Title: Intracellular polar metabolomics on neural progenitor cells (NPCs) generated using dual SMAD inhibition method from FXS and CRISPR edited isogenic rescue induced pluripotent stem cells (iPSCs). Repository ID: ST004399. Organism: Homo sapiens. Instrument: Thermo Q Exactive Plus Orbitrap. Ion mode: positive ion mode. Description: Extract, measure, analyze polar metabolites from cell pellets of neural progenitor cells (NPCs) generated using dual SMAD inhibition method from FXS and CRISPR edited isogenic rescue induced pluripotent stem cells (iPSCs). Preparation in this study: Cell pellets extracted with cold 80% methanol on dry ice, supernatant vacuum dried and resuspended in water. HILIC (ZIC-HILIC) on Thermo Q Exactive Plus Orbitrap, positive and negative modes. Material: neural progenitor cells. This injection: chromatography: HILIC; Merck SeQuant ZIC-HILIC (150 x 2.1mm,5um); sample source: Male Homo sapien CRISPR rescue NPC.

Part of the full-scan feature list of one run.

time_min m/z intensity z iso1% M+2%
10.73 90.092 1.1e6 - - -
10.76 88.076 4.9e6 - - -
10.76 105.102 2.6e6 - - -
10.78 613.158 6.6e6 1 24 11
10.78 307.083 1.4e6 2 24 -
10.85 249.071 1.4e6 1 9 -
10.90 74.097 6.3e6 - - -
10.95 123.055 6.0e6 - - -
10.95 484.975 2.2e6 1 10 -
10.97 74.097 6.0e6 - - -
10.97 502.002 8.4e5 1 12 -
11.09 124.087 1.5e6 - - -
11.19 111.092 8.3e5 - - -
11.28 189.160 3.2e6 1 10 -
11.31 74.097 5.7e6 - - -
11.33 306.093 1.0e6 1 12 -
11.33 90.092 9.9e5 - - -
11.38 88.076 4.9e6 - - -
11.40 74.097 6.4e6 - - -
11.47 88.076 5.2e6 - - -
11.52 74.097 6.5e6 - - -
11.55 424.101 9.9e5 1 15 -
11.62 369.249 8.6e5 1 24 -
11.67 90.092 1.3e6 - - -
11.84 250.038 8.2e5 1 9 -
12.01 123.055 6.4e6 - - -
12.03 104.071 9.3e5 - - -
12.32 88.076 5.9e6 - - -
12.39 74.097 7.1e6 - - -
12.44 84.081 1.7e6 - - -
12.49 367.134 1.6e7 1 15 3
12.49 130.086 2.9e6 1 7 -
12.49 212.055 7.9e5 - - -
12.51 322.076 3.7e7 1 12 2
12.51 344.058 8.9e6 1 12 3
12.51 304.066 5.0e6 1 10 3
12.51 147.113 4.4e6 1 7 -
12.51 84.081 1.8e6 - - -
12.51 276.071 1.7e6 1 15 -
12.51 286.055 1.6e6 1 11 -
12.51 665.127 1.4e6 1 31 8
12.51 258.060 1.1e6 1 11 -
12.51 90.092 9.6e5 - - -
12.51 194.045 9.4e5 1 11 -
12.53 246.181 2.5e6 1 13 -
12.56 137.071 9.0e7 1 8 -
12.56 104.071 9.2e5 - - -
12.58 104.107 1.1e6 - - -
12.61 90.092 1.0e6 - - -
12.65 124.087 1.3e6 - - -
12.77 90.092 1.1e6 - - -
12.92 74.097 7.3e6 - - -
12.92 112.087 9.7e5 - - -
12.99 124.087 1.2e6 - - -
13.02 175.119 4.8e7 1 7 -
13.02 88.076 6.9e6 - - -
13.04 74.097 7.2e6 - - -
13.04 105.102 4.6e6 - - -
13.04 176.116 7.8e5 - - -
13.11 130.097 1.5e6 - - -
13.14 112.087 3.5e6 1 6 -
13.16 74.097 7.0e6 - - -
13.26 88.076 6.5e6 - - -
13.30 88.076 6.4e6 - - -
13.33 74.097 7.0e6 - - -
13.52 88.076 6.6e6 - - -
13.81 74.097 7.4e6 - - -
13.84 105.102 4.5e6 - - -
13.91 74.097 6.9e6 - - -
14.03 123.055 6.6e6 - - -
14.10 74.097 7.3e6 - - -
14.20 105.102 5.0e6 - - -
14.34 105.102 4.8e6 - - -
14.44 88.076 7.5e6 - - -
14.61 105.102 5.4e6 - - -
14.87 88.076 7.7e6 - - -
14.99 88.076 7.5e6 - - -
15.19 74.097 7.5e6 - - -
15.26 105.102 5.6e6 - - -
15.28 74.097 8.1e6 - - -
15.33 88.076 8.1e6 - - -
15.40 74.097 8.3e6 - - -
15.45 88.076 8.1e6 - - -
15.45 105.102 5.6e6 - - -
15.67 105.102 5.8e6 - - -
15.74 74.097 8.5e6 - - -
15.84 105.102 5.6e6 - - -
15.94 74.097 8.2e6 - - -
15.94 105.102 5.8e6 - - -
16.08 88.076 8.9e6 - - -
16.18 130.159 8.1e5 - - -
16.20 74.097 8.3e6 - - -
16.23 105.102 6.5e6 - - -
16.44 74.097 8.0e6 - - -
